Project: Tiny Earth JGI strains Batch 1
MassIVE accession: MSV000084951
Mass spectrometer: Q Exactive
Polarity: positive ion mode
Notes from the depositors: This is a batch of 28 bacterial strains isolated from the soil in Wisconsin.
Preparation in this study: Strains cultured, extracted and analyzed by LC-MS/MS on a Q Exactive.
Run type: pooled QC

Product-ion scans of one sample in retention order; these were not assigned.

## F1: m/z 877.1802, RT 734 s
LARGE (over 15%):
70.0667,86.0981,120.0826,227.1056,344.1856
SMALL (up to 15%):
71.0700,72.0823,74.0616,84.0460,98.0618,101.0727,115.0884,126.0568,167.1202,169.1358,173.1309,183.1154,183.1517,195.1155,197.1312,198.1264,199.1104,211.1469,217.1364,226.1216,229.1212,230.1164,245.1166,245.1315,296.2005,340.1656,342.1855,345.1891,453.2506,455.2706,583.3302

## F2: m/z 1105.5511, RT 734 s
LARGE (over 15%):
86.0983,120.0830,126.0572,183.1523,195.1160,197.1317,199.1110,217.1370,226.1222,227.1063,229.1219,245.1171,245.1322,340.1668,342.1866,344.1868,345.1902,453.2521,455.2721,583.3326,653.3713,926.5110,927.5140
SMALL (up to 15%):
84.0462,98.0620,115.0887,155.0840,169.1363,183.1159,211.1475,229.1582,308.2016,337.2286,427.2773,472.2991,584.3360

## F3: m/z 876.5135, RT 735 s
LARGE (over 15%):
70.0668,86.0982,227.1059,344.1861
SMALL (up to 15%):
71.0701,72.0824,74.0617,84.0462,98.0619,101.0728,115.0886,120.0828,126.0570,167.1204,169.1361,173.1311,183.1156,183.1520,195.1158,197.1314,198.1267,199.1107,211.1472,217.1367,226.1219,229.1215,230.1162,245.1168,245.1319,296.2008,340.1660,342.1859,345.1895,453.2511,455.2711,583.3308

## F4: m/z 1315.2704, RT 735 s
LARGE (over 15%):
98.0620,115.0887,120.0830,126.0572,169.1364,183.1159,183.1522,195.1161,197.1317,199.1110,211.1475,217.1371,226.1222,227.1063,229.1219,245.1323,308.2016,340.1668,342.1866,344.1868,345.1902,427.2773,453.2522,455.2721,472.2993,583.3328,584.3363,638.3603,653.3715,926.5117,927.5147,928.5173
SMALL (up to 15%):
167.1207,209.0954,425.2573,1032.6244

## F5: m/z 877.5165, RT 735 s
LARGE (over 15%):
70.0668,86.0981,227.1058,344.1859
SMALL (up to 15%):
71.0701,72.0824,74.0617,84.0461,98.0618,101.0727,115.0885,120.0827,126.0569,167.1203,169.1360,173.1310,183.1155,183.1519,195.1156,197.1313,198.1266,199.1106,211.1471,217.1366,226.1217,229.1214,230.1165,245.1166,245.1316,296.2007,340.1659,342.1858,345.1894,453.2511,455.2711,583.3308

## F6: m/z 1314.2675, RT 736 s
LARGE (over 15%):
98.0621,115.0888,120.0831,126.0573,169.1364,183.1160,183.1524,195.1162,197.1319,199.1112,211.1477,217.1372,226.1224,227.1065,229.1221,245.1325,308.2018,340.1670,342.1868,344.1870,345.1905,358.2182,427.2775,453.2524,455.2725,472.2997,583.3333,584.3367,638.3611,653.3719,926.5125,927.5154,928.5185
SMALL (up to 15%):
167.1208,209.0956,245.1176

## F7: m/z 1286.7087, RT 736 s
LARGE (over 15%):
98.0621,115.0888,120.0831,126.0573,167.1208,169.1365,183.1160,183.1524,195.1162,197.1318,199.1111,208.1116,209.0956,211.1477,217.1372,226.1224,227.1065,229.1220,229.1584,245.1174,245.1326,308.2017,340.1671,342.1869,344.1871,345.1905,427.2776,453.2526,455.2726,472.2998,583.3333,584.3366,638.3609,653.3720,926.5124,927.5154

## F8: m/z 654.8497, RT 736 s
LARGE (over 15%):
70.0669,72.0825,86.0983,227.1062,344.1865
SMALL (up to 15%):
71.0702,74.0618,84.0463,98.0620,101.0729,115.0887,116.0727,120.0829,126.0571,169.1363,173.1313,183.1522,195.1160,197.1316,199.1109,211.1474,217.1369,226.1221,229.1218,229.1581,230.1167,244.1328,245.1169,245.1320,296.2012,340.1665,342.1863,345.1899,453.2519,455.2718,583.3317

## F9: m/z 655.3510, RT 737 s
LARGE (over 15%):
70.0669,72.0826,86.0983,227.1062,344.1866
SMALL (up to 15%):
71.0703,74.0618,84.0463,101.0729,115.0887,116.0727,120.0829,126.0572,169.1363,173.1313,183.1522,195.1160,197.1317,199.1109,211.1474,217.1370,226.1222,229.1218,229.1582,230.1167,244.1329,245.1170,245.1322,296.2013,326.1758,340.1666,342.1864,345.1900,453.2518,455.2718,583.3318

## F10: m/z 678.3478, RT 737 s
LARGE (over 15%):
70.0669,72.0826,86.0984,227.1063,344.1867
SMALL (up to 15%):
71.0703,74.0619,84.0463,98.0621,101.0730,115.0887,116.0728,120.0830,126.0572,136.0780,169.1364,173.1314,183.1523,195.1161,197.1317,199.1110,211.1476,217.1371,226.1222,229.1219,229.1583,230.1169,245.1170,245.1321,296.2014,340.1667,342.1866,345.1902,453.2520,455.2723,583.3321

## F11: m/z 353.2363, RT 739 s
LARGE (over 15%):
70.0671,72.0827,86.0985,227.1067,229.1587,230.1175,245.1175,344.1874,345.1907
SMALL (up to 15%):
71.0704,84.0464,98.9775,98.9863,101.0731,116.0730,118.0886,120.0832,136.0782,149.0260,173.1316,183.1525,199.1113,200.1430,201.1270,211.1478,215.1428,226.1226,228.1382,230.1623,244.1334,246.1211,296.2019,326.1765,326.2126,340.1673,342.1872

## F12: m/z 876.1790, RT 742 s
LARGE (over 15%):
70.0670,86.0983,227.1063,344.1868
SMALL (up to 15%):
71.0703,72.0826,84.0463,98.0621,101.0730,110.0734,115.0887,120.0830,126.0572,136.0780,155.0840,169.1364,173.1314,183.1523,195.1161,197.1317,199.1110,211.1476,215.1425,217.1370,226.1222,229.1220,229.1583,230.1169,244.1329,245.1171,245.1322,296.2015,340.1668,342.1866,455.2722,583.3327

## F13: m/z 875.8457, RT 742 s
LARGE (over 15%):
70.0670,86.0984
SMALL (up to 15%):
71.0703,72.0826,74.0619,84.0463,98.0621,101.0730,110.0734,115.0888,120.0830,126.0572,136.0780,155.0841,169.1364,173.1314,183.1523,195.1161,197.1318,199.1111,211.1476,215.1426,217.1371,226.1223,227.1064,229.1220,229.1584,230.1170,244.1331,245.1172,245.1324,296.2016,340.1668,342.1867,344.1869,583.3325

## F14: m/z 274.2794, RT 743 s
LARGE (over 15%):
70.0671,72.0828,86.0985,116.0730,120.0832,136.0782,149.0261,215.1430,227.1067,229.1588,230.1176,244.1335,245.1177,274.2789
SMALL (up to 15%):
57.0717,71.0875,73.0488,98.9776,98.9864,116.9883,118.0887,167.0370,183.1527,200.1431,201.1270,209.1211,211.1478,213.1273,228.1384,230.1623,237.0835,237.1164,246.1213,261.1280,263.1437,266.1333

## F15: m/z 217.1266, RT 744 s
LARGE (over 15%):
57.0717,70.0671,72.0828,86.0985,98.9776,116.0730,116.9884,118.0887,120.0832,149.0262,181.1005,215.1430,217.1265
SMALL (up to 15%):
67.0562,71.0875,95.0514,95.0877,107.0515,109.1035,119.0214,133.0372,133.0674,134.9991,135.0830,136.0783,155.1095,161.0991,167.0370,173.1206,183.1527,189.0946,194.1212,201.1269,209.1212,211.1479,213.1272

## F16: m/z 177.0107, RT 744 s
LARGE (over 15%):
98.9775,116.9883,134.9990
SMALL (up to 15%):
56.9666,57.0717,70.0671,71.0875,72.0827,86.0985,95.0513,95.0877,99.9809,101.0106,102.9704,109.1035,116.0730,117.9916,118.0886,119.0213,120.0218,120.0832,120.9812,121.0189,131.0041,133.0371,133.0674,135.0829,136.0782,137.0320,149.0151,149.0261,161.0324,161.0990,167.0370,173.1204,177.0103

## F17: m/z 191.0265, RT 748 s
LARGE (over 15%):
98.9776,116.9883,134.9990
SMALL (up to 15%):
56.9666,57.0717,70.0671,71.0875,72.0828,81.0719,86.0985,95.0513,95.0877,99.9809,101.0106,102.9705,109.1035,111.0464,116.0730,117.9916,118.0887,119.0213,120.0832,131.0041,133.0371,136.0782,149.0150,149.0261,161.0324,161.0991,163.0784,167.0371,173.1205,177.0103,181.1003,181.1257,183.1526

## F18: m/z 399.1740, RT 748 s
LARGE (over 15%):
70.0671,72.0827,86.0985,116.0730,227.1067,229.1588,230.1176,244.1335,245.1176,344.1875,345.1910
SMALL (up to 15%):
71.0704,101.0732,118.0887,120.0832,136.0782,149.0261,183.1526,197.1321,199.1114,200.1431,201.1270,211.1479,215.1429,217.1375,226.1227,230.1624,246.1212,263.1436,266.1334,296.2019,326.1766,326.2128,342.1873,360.1979,383.2355

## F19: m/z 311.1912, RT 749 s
LARGE (over 15%):
70.0671,72.0828,86.0985,116.0730,209.1211,215.1430,227.1068,229.1588,230.1177,237.1164,244.1335,245.1176,274.2789
SMALL (up to 15%):
57.0717,71.0875,84.0465,88.0778,98.9776,101.0732,116.9883,118.0887,120.0832,136.0782,149.0261,183.1527,200.1431,201.1271,211.1479,213.1272,219.0944,228.1384,230.1623,246.1213,263.1438,266.1337,275.2824

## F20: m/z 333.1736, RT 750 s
LARGE (over 15%):
70.0671,72.0827,86.0985,116.0730,209.1210,227.1067,229.1587,230.1176,237.1163,244.1334,245.1175
SMALL (up to 15%):
57.0717,84.0464,98.9775,101.0731,118.0886,120.0832,136.0782,149.0260,183.1526,197.1320,199.1113,200.1430,201.1270,211.1479,215.1429,217.1373,228.1383,230.1622,246.1211,263.1436,266.1334,296.2020,326.1768,326.2128,333.1730

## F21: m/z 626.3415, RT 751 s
LARGE (over 15%):
70.0670,72.0827,86.0984,227.1065,245.1173,344.1871
SMALL (up to 15%):
71.0704,74.0619,84.0464,101.0731,110.0735,115.0889,116.0729,120.0831,126.0573,136.0781,155.0842,169.1366,183.1525,197.1319,199.1112,211.1478,215.1427,217.1372,226.1225,229.1222,229.1585,230.1172,244.1332,245.1326,296.2016,340.1671,342.1869,345.1906,360.1975,583.3329

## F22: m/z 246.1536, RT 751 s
LARGE (over 15%):
57.0717,70.0671,72.0828,86.0986,98.9776,111.0464,116.0731,120.0833,136.0783,149.0262,198.0826,209.1211,219.1421,225.0470,227.1068,229.1589,230.1178,237.1164,244.1337
SMALL (up to 15%):
71.0875,94.0674,104.9946,116.9884,118.0887,146.0628,167.0370,181.1005,183.1528,211.1480,215.0855,215.1431,219.0945,223.0677,228.1385,230.1624,237.0836

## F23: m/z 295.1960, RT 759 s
LARGE (over 15%):
70.0671,72.0828,86.0986,116.0730,119.0881,136.0783,149.0262,215.1429,227.1069,229.1589,230.1177,244.1336,245.1177
SMALL (up to 15%):
57.0717,71.0875,73.0489,85.0305,98.9776,101.0256,104.9946,116.9883,118.0887,120.0833,183.1528,200.1431,201.1271,211.1480,221.1213,230.1624,246.1212,263.0862,263.1439,269.0033,273.1396,274.2791,277.1849

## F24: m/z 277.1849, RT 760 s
LARGE (over 15%):
70.0671,72.0828,86.0986,116.0731,119.0880,149.0261,229.1589,230.1177,244.1336,245.1177,263.0863
SMALL (up to 15%):
57.0717,71.0705,71.0875,85.0305,98.9776,101.0256,104.1093,104.9946,116.9884,118.0887,120.0832,136.0783,183.1527,201.1270,211.1480,215.1430,221.1213,227.1068,230.1625,235.1734,246.1210,264.0900,273.1395,274.2789,277.1848

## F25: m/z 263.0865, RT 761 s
LARGE (over 15%):
70.0671,72.0828,85.0305,86.0985,116.0730,119.0880,120.0833,136.0783,149.0262,221.1213,225.0470,227.1068,229.1588,230.1177,244.1336,245.1177,263.0863
SMALL (up to 15%):
57.0717,71.0875,73.0488,98.9776,101.0256,104.1093,116.9883,118.0887,120.0913,135.0830,183.1527,193.1259,201.1270,211.1479,215.1430,230.1625,235.1734,245.1330,246.1209

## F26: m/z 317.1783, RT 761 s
LARGE (over 15%):
70.0671,72.0828,85.0305,86.0985,116.0730,119.0880,221.1213,227.1068,229.1588,230.1177,244.1335,245.1176
SMALL (up to 15%):
57.0717,98.9776,101.0256,101.0732,104.1093,118.0887,120.0833,120.0913,135.0830,136.0783,149.0261,183.1526,184.0768,193.1259,201.1271,211.1479,215.1430,230.1624,235.1735,246.1212,274.2790,277.1847,297.0808,301.1346

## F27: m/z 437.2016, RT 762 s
LARGE (over 15%):
70.0671,72.0827,86.0985,119.0879,227.1066,229.1587,230.1175,244.1334,245.1175,344.1874
SMALL (up to 15%):
84.0464,101.0731,104.1092,116.0730,118.0886,120.0832,120.0912,136.0782,183.1526,184.0767,197.1320,199.1113,201.1270,211.1478,215.1428,226.1225,229.1223,246.1211,296.2020,326.1762,326.2127,342.1870,345.1908,360.1978,383.2351,437.2004

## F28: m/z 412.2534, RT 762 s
LARGE (over 15%):
70.0671,72.0827,86.0985,119.0879,227.1066,229.1586,230.1174,244.1334,245.1175,344.1873
SMALL (up to 15%):
71.0704,84.0464,101.0731,104.1092,116.0729,118.0886,120.0832,120.0912,136.0782,169.1366,183.1526,197.1320,199.1113,201.1270,211.1479,215.1428,226.1225,229.1223,246.1210,326.1766,326.2129,340.1673,342.1870,345.1909,360.1977,383.2353

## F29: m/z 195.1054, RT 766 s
LARGE (over 15%):
95.0513,98.9775,116.9883,119.0878
SMALL (up to 15%):
56.9666,57.0716,70.0670,72.0827,85.0304,86.0984,96.0546,99.9809,101.0105,102.9704,104.9944,107.0878,116.0729,118.0886,119.0213,120.0833,120.0911,121.0307,123.0828,131.0040,133.0370,133.0672,134.9989,135.0829,136.0781,149.0260,149.0623,161.0990,167.0369,167.0732,177.0102,181.0999

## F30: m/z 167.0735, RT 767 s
LARGE (over 15%):
95.0513,98.9774,116.9882,119.0878,167.0732
SMALL (up to 15%):
56.9665,70.0670,72.0827,86.0984,96.0546,99.9808,101.0105,102.9704,104.9944,105.0720,107.0877,116.0729,119.0212,120.0911,121.0188,121.0307,123.0828,131.0040,133.0370,133.0672,134.9989,135.0828,147.0677,149.0149,149.0260,149.0623,149.0987,150.1020,160.0490,161.0322,161.0989

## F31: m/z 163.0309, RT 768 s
LARGE (over 15%):
95.0512,98.9774,116.9882,119.0878
SMALL (up to 15%):
56.9665,59.0621,69.0354,70.0670,72.0827,86.0984,96.0546,99.9808,101.0105,102.9703,105.0720,107.0877,116.0729,119.0212,120.0911,121.0306,123.0827,129.0569,131.0039,133.0369,133.0671,134.9989,135.0828,139.0412,147.0677,149.0259,149.0623,149.0987,158.9993,160.0490,161.0322,161.0989

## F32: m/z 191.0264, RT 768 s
LARGE (over 15%):
95.0512,98.9774,119.0877,167.0731
SMALL (up to 15%):
56.9665,59.0621,70.0670,72.0826,86.0984,96.0546,116.0729,116.9882,120.0911,121.0306,123.0827,129.0569,133.0369,133.0671,134.9988,135.0828,147.0677,149.0259,149.0622,160.0489,168.0764,169.0545

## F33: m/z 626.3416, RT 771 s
LARGE (over 15%):
70.0671,72.0827,86.0985,227.1067,245.1175,344.1874
SMALL (up to 15%):
71.0704,84.0464,101.0732,110.0736,116.0730,120.0832,136.0782,155.0843,169.1367,183.1526,195.1164,197.1321,199.1114,211.1479,215.1429,217.1374,226.1226,229.1223,229.1587,230.1174,244.1335,245.1328,296.2019,340.1674,342.1873,345.1909,360.1978,455.2731,583.3337,584.3373

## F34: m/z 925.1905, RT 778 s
LARGE (over 15%):
70.0670,86.0984,227.1065,245.1173,344.1871
SMALL (up to 15%):
71.0703,72.0827,84.0464,98.0621,101.0731,115.0888,120.0831,126.0573,136.0781,155.0842,169.1365,183.1524,195.1163,197.1319,199.1112,211.1477,215.1427,217.1372,226.1224,229.1222,229.1585,230.1171,245.1324,296.2017,308.2019,337.2289,340.1671,342.1869,345.1906,455.2726,583.3333

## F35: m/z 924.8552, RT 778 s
LARGE (over 15%):
70.0670,86.0984,227.1065,344.1871
SMALL (up to 15%):
71.0703,72.0827,84.0464,98.0621,101.0731,115.0888,120.0831,126.0573,136.0781,155.0842,169.1365,183.1524,195.1162,197.1319,199.1112,211.1478,215.1427,217.1372,226.1224,229.1221,229.1585,230.1170,245.1173,245.1324,296.2018,308.2018,337.2289,340.1672,342.1870,345.1906,455.2727,583.3334

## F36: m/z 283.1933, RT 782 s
LARGE (over 15%):
70.0672,72.0828,86.0986,98.9776,116.0731,119.0881,120.0833,136.0784,149.0263,227.1070,229.1589,230.1178,244.1337,245.1179,283.1934
SMALL (up to 15%):
55.0561,57.0718,71.0876,73.0489,81.0720,91.0596,95.0878,104.9946,116.9884,118.0888,167.0372,183.1529,215.1429,230.1628,246.1210,257.1470,263.0862,263.1440,269.0036,274.2791,277.2214

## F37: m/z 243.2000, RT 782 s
LARGE (over 15%):
57.0717,70.0671,72.0828,86.0986,95.0878,98.9776,116.0731,119.0881,120.0834,136.0783,149.0262,211.1479,215.1429,225.0471,227.1068,229.1590,230.1178
SMALL (up to 15%):
67.0562,69.0719,71.0876,73.0488,81.0720,104.9946,107.0879,109.1036,116.9884,118.0888,133.1037,149.0626,167.0371,181.1006,183.1528,213.0699,221.1213,230.1628,237.0837

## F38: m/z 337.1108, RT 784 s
LARGE (over 15%):
70.0671,72.0828,86.0986,116.0731,149.0262,227.1069,229.1589,230.1178,244.1337,245.1177
SMALL (up to 15%):
55.0561,57.0717,71.0875,73.0489,91.0596,98.9776,101.0732,116.9884,118.0888,119.0881,120.0833,136.0783,183.1528,197.1320,211.1479,215.1430,217.1375,226.1228,230.1624,246.1214,263.1440,285.0148,296.2021,326.1768,326.2130,337.1107

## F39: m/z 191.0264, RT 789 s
LARGE (over 15%):
98.9776,116.9883,119.0879,134.9990
SMALL (up to 15%):
56.9666,57.0717,70.0671,71.0875,72.0828,81.0719,86.0985,95.0514,95.0877,99.9809,101.0106,102.9705,104.9945,107.0878,116.0730,119.0214,120.0832,120.0912,121.1035,131.0041,133.0371,135.0829,136.0783,149.0154,149.0261,149.0624,163.0419,163.1511,167.0370,167.0734,177.0104,181.1004

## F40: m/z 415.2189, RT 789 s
LARGE (over 15%):
70.0671,72.0827,86.0985,119.0879,245.1175,344.1874
SMALL (up to 15%):
101.0731,116.0729,118.0886,120.0832,120.0912,135.0829,136.0781,149.0261,183.1525,186.9989,197.1320,199.1112,211.1478,215.1428,217.1373,226.1226,227.1066,229.1587,230.1175,244.1334,246.1211,263.1437,269.0030,296.2019,326.1766,340.1675,342.1872,345.1907,360.1978,383.2353
